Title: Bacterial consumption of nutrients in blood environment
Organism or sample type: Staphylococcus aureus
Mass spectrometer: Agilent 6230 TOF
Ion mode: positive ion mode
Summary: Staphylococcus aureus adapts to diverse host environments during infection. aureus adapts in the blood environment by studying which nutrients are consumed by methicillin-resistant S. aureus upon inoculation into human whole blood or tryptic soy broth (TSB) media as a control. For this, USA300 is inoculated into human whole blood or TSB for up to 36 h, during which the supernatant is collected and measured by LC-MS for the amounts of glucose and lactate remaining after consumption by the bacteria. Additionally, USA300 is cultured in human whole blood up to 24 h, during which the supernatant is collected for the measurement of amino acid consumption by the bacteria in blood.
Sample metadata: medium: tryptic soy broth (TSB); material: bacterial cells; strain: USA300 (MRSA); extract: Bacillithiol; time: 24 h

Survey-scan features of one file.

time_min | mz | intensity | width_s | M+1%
2.38 | 310.203 | 8.7e3 | 14 | -
2.38 | 690.482 | 8.6e3 | 6 | -
2.38 | 381.211 | 8.3e3 | 13 | -
2.38 | 479.276 | 6.4e3 | 11 | -
2.40 | 143.119 | 5.2e4 | 104 | -
2.40 | 199.184 | 3.4e4 | 46 | -
2.40 | 116.108 | 3.0e4 | 122 | -
2.40 | 107.105 | 2.9e4 | 93 | -
2.40 | 538.509 | 2.5e4 | 50 | -
2.40 | 561.215 | 1.9e4 | 6 | -
2.40 | 520.416 | 1.8e4 | 68 | -
2.40 | 308.107 | 7.9e3 | 5 | -
2.40 | 90.061 | 6.2e3 | 14 | -
2.41 | 355.123 | 3.2e4 | 20 | 19
2.41 | 340.231 | 2.8e4 | 67 | -
2.41 | 315.127 | 1.8e4 | 12 | -
2.41 | 218.161 | 1.5e4 | 10 | -
2.41 | 341.245 | 9.3e3 | 38 | -
2.41 | 660.315 | 8.8e3 | 86 | -
2.41 | 307.170 | 7.0e3 | 15 | -
2.41 | 200.193 | 7.0e3 | 24 | -
2.41 | 189.113 | 6.7e3 | 6 | -
2.41 | 459.320 | 6.6e3 | 37 | -
2.43 | 328.138 | 1.6e4 | 8 | -
2.43 | 726.527 | 1.6e4 | 56 | -
2.43 | 135.113 | 1.5e4 | 141 | -
2.43 | 494.202 | 1.5e4 | 14 | -
2.43 | 377.332 | 1.1e4 | 69 | -
2.43 | 196.076 | 1.1e4 | 4 | -
2.43 | 715.091 | 1.1e4 | 225 | -
2.43 | 439.190 | 1.0e4 | 9 | -
2.43 | 257.158 | 9.3e3 | 17 | -
2.43 | 808.512 | 8.1e3 | 5 | -
2.43 | 760.497 | 8.0e3 | 10 | -
2.43 | 71.051 | 7.7e3 | 64 | -
2.43 | 531.216 | 7.4e3 | 62 | -
2.43 | 371.229 | 7.2e3 | 10 | -
2.43 | 327.213 | 5.9e3 | 17 | -
2.45 | 279.167 | 3.0e4 | 80 | -
2.45 | 100.039 | 1.6e4 | 7 | -
2.45 | 327.126 | 1.6e4 | 22 | -
2.45 | 204.103 | 1.6e4 | 4 | -
2.45 | 361.234 | 8.9e3 | 11 | -
2.45 | 641.378 | 8.8e3 | 63 | -
2.45 | 218.211 | 6.3e3 | 6 | -
2.45 | 701.333 | 6.0e3 | 36 | -
2.45 | 316.156 | 5.9e3 | 11 | -
2.46 | 194.072 | 1.3e4 | 7 | -
2.46 | 170.154 | 1.0e4 | 96 | -
2.46 | 179.164 | 9.2e3 | 108 | -
2.46 | 310.317 | 8.7e3 | 133 | -
2.46 | 479.286 | 6.7e3 | 11 | -
2.48 | 162.148 | 2.1e4 | 101 | -
2.48 | 455.174 | 1.9e4 | 9 | -
2.48 | 280.269 | 1.8e4 | 115 | -
2.48 | 411.161 | 1.7e4 | 6 | -
2.48 | 182.131 | 1.1e4 | 31 | -
2.48 | 151.129 | 1.1e4 | 40 | -
2.48 | 281.119 | 9.6e3 | 5 | -
2.48 | 727.524 | 7.6e3 | 42 | -
2.48 | 533.398 | 6.9e3 | 4 | -
2.48 | 363.310 | 6.5e3 | 41 | -
2.48 | 402.187 | 6.4e3 | 34 | -
2.48 | 721.497 | 6.3e3 | 130 | -
2.48 | 722.505 | 5.8e3 | 58 | -
2.50 | 245.121 | 1.1e4 | 9 | -
2.50 | 336.326 | 9.8e3 | 185 | -
2.50 | 280.166 | 9.4e3 | 26 | -
2.50 | 351.158 | 6.6e3 | 10 | -
2.50 | 310.122 | 6.4e3 | 17 | -
2.50 | 638.659 | 5.9e3 | 37 | -
2.50 | 733.493 | 5.8e3 | 37 | -
2.51 | 387.145 | 2.6e4 | 12 | -
2.51 | 723.517 | 1.8e4 | 62 | 47
2.51 | 399.251 | 1.7e4 | 48 | -
2.51 | 187.109 | 1.0e4 | 6 | -
2.51 | 310.203 | 9.2e3 | 65 | -
2.51 | 195.125 | 9.1e3 | 9 | -
2.51 | 299.130 | 9.1e3 | 12 | -
2.51 | 394.246 | 8.3e3 | 14 | -
2.51 | 395.363 | 7.2e3 | 255 | -
2.51 | 270.149 | 7.2e3 | 46 | -
2.51 | 459.314 | 6.0e3 | 15 | -
2.51 | 486.277 | 6.0e3 | 5 | -
2.51 | 805.399 | 5.8e3 | 53 | -
2.53 | 129.063 | 1.6e4 | 4 | -
2.53 | 518.351 | 1.4e4 | 50 | -
2.53 | 315.180 | 1.3e4 | 68 | -
2.53 | 176.099 | 1.3e4 | 6 | -
2.53 | 410.208 | 1.1e4 | 23 | -
2.53 | 340.342 | 1.1e4 | 52 | -
2.53 | 709.505 | 1.0e4 | 61 | -
2.53 | 305.248 | 8.6e3 | 32 | -
2.53 | 412.163 | 7.8e3 | 10 | -
2.53 | 339.139 | 7.6e3 | 14 | -
2.53 | 127.085 | 6.7e3 | 7 | -
2.53 | 189.119 | 6.6e3 | 15 | -
2.53 | 465.367 | 6.6e3 | 33 | -
2.53 | 825.447 | 6.0e3 | 18 | -
2.55 | 767.484 | 1.8e4 | 28 | 46
2.55 | 228.204 | 1.4e4 | 42 | -
2.55 | 93.091 | 1.0e4 | 67 | -
2.55 | 517.370 | 9.4e3 | 226 | -
2.55 | 83.060 | 8.8e3 | 103 | -
2.55 | 437.236 | 8.3e3 | 22 | -
2.55 | 273.163 | 6.7e3 | 10 | -
2.55 | 403.224 | 6.5e3 | 13 | -
2.55 | 358.228 | 5.9e3 | 9 | -
2.55 | 437.298 | 5.8e3 | 28 | -
2.56 | 73.066 | 3.0e4 | 91 | -
2.56 | 342.342 | 1.6e4 | 68 | -
2.56 | 258.108 | 1.1e4 | 9 | -
2.56 | 410.203 | 1.0e4 | 8 | -
2.56 | 753.471 | 9.1e3 | 29 | -
2.56 | 259.192 | 8.1e3 | 13 | -
2.56 | 454.220 | 7.0e3 | 176 | -
2.56 | 466.340 | 6.6e3 | 7 | -
2.58 | 216.200 | 3.8e4 | 70 | -
2.58 | 257.122 | 3.2e4 | 12 | -
2.58 | 205.067 | 2.5e4 | 41 | -
2.58 | 536.216 | 9.0e3 | 8 | -
2.58 | 351.152 | 7.1e3 | 6 | -
2.60 | 471.162 | 4.7e4 | 13 | -
2.60 | 236.119 | 3.7e4 | 14 | -
2.60 | 225.114 | 1.9e4 | 63 | -
2.60 | 145.100 | 1.8e4 | 8 | -
2.60 | 521.339 | 1.3e4 | 10 | -
2.60 | 503.121 | 1.0e4 | 14 | -
2.60 | 537.398 | 9.9e3 | 11 | -
2.60 | 700.240 | 9.1e3 | 16 | -
2.60 | 510.215 | 7.0e3 | 9 | -
2.60 | 325.328 | 6.9e3 | 55 | -
2.60 | 350.627 | 6.4e3 | 8 | -
2.61 | 167.084 | 3.5e4 | 8 | -
2.61 | 149.115 | 2.6e4 | 12 | -
2.61 | 655.035 | 1.5e4 | 225 | -
2.61 | 472.172 | 1.1e4 | 14 | -
2.61 | 525.235 | 7.2e3 | 27 | -
2.61 | 521.418 | 7.2e3 | 19 | -
2.61 | 522.330 | 6.5e3 | 6 | -
2.61 | 80.948 | 6.3e3 | 22 | -
2.63 | 297.108 | 1.9e4 | 12 | -
2.63 | 360.136 | 1.7e4 | 12 | -
2.63 | 263.109 | 1.6e4 | 46 | -
2.63 | 421.235 | 9.4e3 | 9 | -
2.63 | 284.173 | 9.1e3 | 15 | -
2.63 | 280.170 | 7.4e3 | 9 | -
2.63 | 338.162 | 6.3e3 | 11 | -
2.63 | 267.104 | 5.9e3 | 7 | -
2.65 | 249.164 | 4.2e4 | 8 | -
2.65 | 300.271 | 3.2e4 | 9 | -
2.65 | 464.355 | 1.9e4 | 52 | -
2.65 | 449.194 | 9.7e3 | 29 | -
2.65 | 356.326 | 8.8e3 | 5 | -
2.65 | 460.299 | 8.1e3 | 38 | -
2.65 | 431.242 | 7.4e3 | 12 | -
2.65 | 441.347 | 6.5e3 | 5 | -
2.66 | 293.130 | 4.4e4 | 9 | -
2.66 | 463.331 | 2.3e4 | 10 | -
2.66 | 228.199 | 1.8e4 | 11 | -
2.66 | 325.051 | 1.7e4 | 39 | -
2.66 | 420.159 | 1.3e4 | 15 | -
2.66 | 290.190 | 8.4e3 | 7 | -
2.66 | 250.172 | 7.9e3 | 7 | -
2.68 | 271.144 | 1.7e4 | 10 | -
2.68 | 212.110 | 1.0e4 | 7 | -
2.68 | 458.384 | 7.4e3 | 24 | -
2.68 | 497.273 | 6.1e3 | 4 | -
2.70 | 300.113 | 3.4e4 | 9 | -
2.70 | 136.126 | 6.4e3 | 34 | -
2.70 | 436.227 | 6.1e3 | 32 | -
2.71 | 306.165 | 3.4e4 | 65 | -
2.71 | 521.204 | 1.7e4 | 8 | -
2.71 | 253.158 | 1.0e4 | 8 | -
2.73 | 503.191 | 2.9e4 | 14 | 35
2.73 | 511.209 | 1.2e4 | 13 | -
2.73 | 391.283 | 6.6e3 | 6 | -
2.75 | 731.486 | 5.1e4 | 55 | 39
2.75 | 263.118 | 1.9e4 | 6 | -
2.75 | 300.207 | 1.4e4 | 16 | -
2.75 | 281.125 | 1.0e4 | 13 | -
2.75 | 340.345 | 9.2e3 | 17 | -
2.75 | 728.235 | 5.9e3 | 4 | -
2.75 | 1069.533 | 5.8e3 | 16 | -
2.76 | 137.064 | 3.7e4 | 9 | -
2.76 | 740.546 | 2.9e4 | 50 | 45
2.76 | 186.081 | 2.1e4 | 13 | -
2.76 | 120.048 | 1.5e4 | 9 | -
2.76 | 482.190 | 8.8e3 | 8 | -
2.76 | 304.042 | 8.0e3 | 20 | -
2.76 | 1090.425 | 7.8e3 | 240 | -
2.76 | 966.587 | 7.0e3 | 8 | -
2.76 | 436.215 | 7.0e3 | 8 | -
2.76 | 1047.543 | 6.6e3 | 19 | 81
2.76 | 319.142 | 6.3e3 | 8 | -
2.76 | 469.204 | 6.2e3 | 35 | -
2.78 | 325.155 | 4.9e4 | 8 | 17
2.78 | 523.135 | 3.4e4 | 9 | 23
2.78 | 988.569 | 2.7e4 | 14 | 53
2.78 | 205.077 | 2.3e4 | 5 | -
2.78 | 435.193 | 2.2e4 | 7 | -
2.78 | 467.191 | 1.6e4 | 5 | -
2.78 | 568.121 | 1.5e4 | 11 | -
2.78 | 906.527 | 8.2e3 | 9 | -
2.78 | 944.607 | 7.7e3 | 7 | -
2.78 | 479.299 | 7.4e3 | 15 | -
2.78 | 339.154 | 6.9e3 | 5 | -
2.78 | 524.382 | 6.1e3 | 8 | -
2.80 | 302.045 | 2.6e4 | 23 | -
2.80 | 974.553 | 1.3e4 | 12 | 54
2.80 | 443.175 | 1.1e4 | 25 | -
2.80 | 537.388 | 1.1e4 | 14 | -
2.80 | 280.155 | 9.9e3 | 5 | -
2.80 | 583.090 | 8.6e3 | 17 | -
2.80 | 298.120 | 8.1e3 | 11 | -
2.81 | 747.508 | 1.3e4 | 64 | -
2.81 | 581.092 | 1.3e4 | 19 | -
2.81 | 590.103 | 1.2e4 | 18 | -
2.81 | 641.047 | 5.8e3 | 7 | -
2.83 | 151.124 | 8.3e3 | 12 | -
2.83 | 200.196 | 6.2e3 | 12 | -
2.85 | 323.143 | 1.8e4 | 11 | -
2.85 | 479.197 | 1.8e4 | 16 | -
2.85 | 529.220 | 1.3e4 | 12 | -
2.85 | 1046.523 | 6.4e3 | 16 | -
2.85 | 230.131 | 5.8e3 | 9 | -
2.86 | 397.219 | 7.8e3 | 26 | -
2.86 | 259.191 | 7.3e3 | 12 | -
2.86 | 136.128 | 6.4e3 | 9 | -
2.86 | 305.248 | 5.7e3 | 7 | -
2.88 | 533.391 | 8.1e3 | 7 | -
2.88 | 519.356 | 5.9e3 | 9 | -
2.90 | 245.116 | 4.8e4 | 8 | -
2.90 | 382.142 | 2.0e4 | 11 | -
2.90 | 565.542 | 1.7e4 | 14 | -
2.90 | 829.274 | 7.7e3 | 27 | -
2.90 | 415.146 | 7.2e3 | 8 | -
2.90 | 412.160 | 6.8e3 | 15 | -
2.90 | 391.288 | 6.4e3 | 10 | -
2.90 | 641.371 | 5.7e3 | 13 | -
2.91 | 346.063 | 1.3e4 | 17 | -
2.91 | 257.169 | 9.0e3 | 8 | -
2.91 | 413.220 | 5.9e3 | 10 | -
2.93 | 400.317 | 1.2e4 | 56 | -
2.93 | 244.136 | 8.0e3 | 8 | -
2.93 | 315.126 | 5.8e3 | 6 | -
2.93 | 212.111 | 5.7e3 | 4 | -
2.95 | 347.114 | 1.2e4 | 9 | -
2.95 | 359.999 | 7.8e3 | 29 | -
2.96 | 372.199 | 2.5e4 | 9 | -
2.96 | 306.087 | 1.9e4 | 10 | -
2.96 | 371.234 | 7.6e3 | 24 | -
2.96 | 437.265 | 7.5e3 | 6 | -
2.96 | 566.547 | 6.9e3 | 16 | -
2.98 | 166.103 | 6.3e3 | 9 | -
2.98 | 373.207 | 6.3e3 | 5 | -
3.00 | 98.060 | 2.0e4 | 9 | -
3.00 | 1046.399 | 9.8e3 | 242 | -
3.00 | 1133.446 | 8.4e3 | 416 | -
3.00 | 447.103 | 8.0e3 | 16 | -
3.00 | 377.206 | 8.0e3 | 48 | -
3.00 | 594.236 | 6.2e3 | 4 | -
3.00 | 486.290 | 5.7e3 | 6 | -
3.01 | 423.235 | 1.4e4 | 110 | -
3.01 | 1002.373 | 9.2e3 | 233 | -
3.01 | 588.553 | 7.1e3 | 31 | -
3.01 | 538.381 | 6.9e3 | 12 | -
3.01 | 178.132 | 6.5e3 | 19 | -
3.03 | 295.145 | 4.5e4 | 8 | -
3.03 | 506.205 | 4.4e4 | 13 | -
3.03 | 845.565 | 4.2e4 | 8 | 49
3.03 | 793.321 | 3.1e4 | 237 | 52
3.03 | 831.552 | 1.4e4 | 9 | 53
3.03 | 385.164 | 1.4e4 | 204 | -
3.03 | 565.371 | 1.1e4 | 34 | -
3.03 | 337.150 | 1.0e4 | 139 | -
3.03 | 705.272 | 1.0e4 | 235 | 51
3.03 | 497.221 | 9.9e3 | 33 | -
3.03 | 280.147 | 8.3e3 | 5 | -
3.03 | 264.200 | 7.6e3 | 58 | -
3.03 | 441.235 | 7.5e3 | 47 | -
3.03 | 508.237 | 6.5e3 | 33 | -
3.03 | 793.507 | 6.4e3 | 6 | -
3.03 | 718.474 | 6.2e3 | 8 | -
3.03 | 765.484 | 6.0e3 | 14 | -
3.03 | 381.139 | 5.9e3 | 17 | -
3.03 | 597.330 | 5.9e3 | 29 | -
3.05 | 537.539 | 4.1e4 | 66 | 37
3.05 | 471.190 | 4.1e4 | 8 | 33
3.05 | 297.065 | 3.9e4 | 84 | 16
3.05 | 785.504 | 3.3e4 | 7 | 52
3.05 | 581.354 | 2.9e4 | 8 | 39
3.05 | 182.115 | 2.6e4 | 5 | -
3.05 | 507.221 | 2.0e4 | 28 | -
3.05 | 410.200 | 1.4e4 | 75 | -
3.05 | 583.295 | 1.3e4 | 7 | -
3.05 | 411.190 | 1.3e4 | 81 | -
3.05 | 327.123 | 1.2e4 | 10 | -
3.05 | 1089.421 | 1.1e4 | 422 | -
3.05 | 859.581 | 1.1e4 | 8 | 58
3.05 | 473.111 | 1.1e4 | 30 | -
3.05 | 195.126 | 1.0e4 | 119 | -
3.05 | 589.284 | 1.0e4 | 6 | -
3.05 | 451.311 | 9.6e3 | 50 | -
3.05 | 369.104 | 9.0e3 | 9 | -
3.05 | 381.221 | 9.0e3 | 12 | -
3.05 | 483.263 | 8.8e3 | 54 | -
3.05 | 264.117 | 8.1e3 | 19 | -
3.05 | 402.190 | 7.4e3 | 27 | -
3.05 | 486.284 | 7.1e3 | 9 | -
3.05 | 497.272 | 7.0e3 | 24 | -
3.05 | 403.212 | 6.7e3 | 8 | -
3.05 | 361.165 | 6.5e3 | 6 | -
3.05 | 358.222 | 6.4e3 | 9 | -
3.05 | 431.237 | 6.1e3 | 6 | -
3.05 | 879.284 | 6.0e3 | 158 | -
3.06 | 273.167 | 2.0e4 | 11 | -
3.06 | 296.147 | 1.8e4 | 7 | -
3.06 | 399.247 | 1.7e4 | 43 | -
3.06 | 322.191 | 1.5e4 | 200 | -
3.06 | 426.217 | 1.1e4 | 184 | -
3.06 | 257.171 | 9.8e3 | 25 | -
3.06 | 320.202 | 9.7e3 | 6 | -
3.06 | 348.208 | 8.3e3 | 8 | -
3.06 | 437.240 | 8.2e3 | 11 | -
3.06 | 566.560 | 7.7e3 | 6 | -
3.06 | 479.290 | 7.6e3 | 18 | -
3.06 | 638.659 | 7.3e3 | 77 | -
3.06 | 425.203 | 7.0e3 | 20 | -
3.06 | 541.316 | 6.8e3 | 20 | -
3.06 | 527.857 | 6.6e3 | 5 | -
3.06 | 1013.448 | 6.6e3 | 220 | -
3.06 | 525.236 | 5.9e3 | 23 | -
3.08 | 362.248 | 2.1e4 | 10 | -
3.08 | 610.629 | 1.9e4 | 123 | -
3.08 | 925.398 | 1.8e4 | 245 | -
3.08 | 838.351 | 1.6e4 | 237 | -
3.08 | 750.301 | 1.2e4 | 239 | -
3.08 | 334.217 | 1.1e4 | 8 | -
3.08 | 339.158 | 9.6e3 | 23 | -
3.08 | 520.335 | 6.7e3 | 10 | -
3.08 | 356.292 | 6.4e3 | 11 | -
3.08 | 738.546 | 6.4e3 | 86 | -
3.08 | 560.412 | 6.0e3 | 18 | -
3.10 | 422.232 | 4.4e4 | 171 | -
3.10 | 532.400 | 2.4e4 | 171 | 40
3.10 | 172.130 | 1.5e4 | 7 | -
3.10 | 344.232 | 1.4e4 | 91 | -
3.10 | 444.343 | 1.2e4 | 205 | -
3.11 | 736.545 | 3.0e4 | 166 | -
3.11 | 541.248 | 1.9e4 | 246 | -
3.11 | 1045.396 | 1.4e4 | 244 | -
3.11 | 540.323 | 1.2e4 | 169 | -
3.11 | 546.405 | 7.9e3 | 171 | -
3.11 | 247.102 | 7.5e3 | 12 | -
3.11 | 578.387 | 7.2e3 | 151 | -
3.11 | 488.359 | 6.6e3 | 55 | -
3.11 | 524.383 | 5.8e3 | 9 | -
3.13 | 837.346 | 3.2e4 | 245 | -
3.13 | 881.371 | 2.8e4 | 245 | 53
3.13 | 825.443 | 9.2e3 | 54 | -
3.13 | 611.632 | 7.8e3 | 74 | -
3.13 | 458.380 | 7.5e3 | 26 | -
3.13 | 436.229 | 6.6e3 | 13 | -
3.13 | 1134.450 | 6.3e3 | 209 | -
3.13 | 457.439 | 6.0e3 | 64 | -
3.15 | 767.485 | 2.3e4 | 48 | 45
3.15 | 926.402 | 1.0e4 | 242 | -
3.15 | 298.185 | 7.6e3 | 10 | -
3.15 | 753.470 | 7.5e3 | 32 | -
3.15 | 111.042 | 6.3e3 | 6 | -
3.15 | 55.053 | 5.9e3 | 22 | -
3.15 | 217.195 | 5.8e3 | 11 | -
3.16 | 749.297 | 2.3e4 | 236 | -
3.16 | 737.546 | 1.7e4 | 168 | -
3.16 | 341.263 | 1.1e4 | 33 | -
3.18 | 366.167 | 1.4e4 | 38 | -
3.18 | 342.340 | 1.4e4 | 33 | -
3.18 | 253.100 | 1.2e4 | 10 | -
3.18 | 437.253 | 7.8e3 | 29 | -
3.18 | 151.120 | 7.5e3 | 12 | -
3.18 | 391.284 | 6.5e3 | 9 | -
3.18 | 244.142 | 6.2e3 | 7 | -
3.20 | 185.088 | 1.6e4 | 13 | -
3.20 | 1001.370 | 1.4e4 | 237 | -
3.20 | 969.423 | 1.2e4 | 244 | 62
3.20 | 507.329 | 8.1e3 | 14 | -
3.20 | 358.227 | 6.1e3 | 11 | -
3.21 | 228.203 | 1.2e4 | 78 | -
3.21 | 135.111 | 9.7e3 | 11 | -
3.21 | 340.342 | 8.6e3 | 58 | -
3.21 | 325.231 | 7.3e3 | 42 | -
3.21 | 279.217 | 6.3e3 | 83 | -
3.21 | 466.322 | 6.2e3 | 7 | -
3.23 | 260.121 | 2.9e4 | 11 | -
3.23 | 186.082 | 8.0e3 | 10 | -
3.23 | 325.328 | 6.0e3 | 21 | -
3.25 | 172.132 | 1.6e4 | 25 | -
3.25 | 235.145 | 1.1e4 | 6 | -
3.25 | 883.384 | 8.3e3 | 158 | -
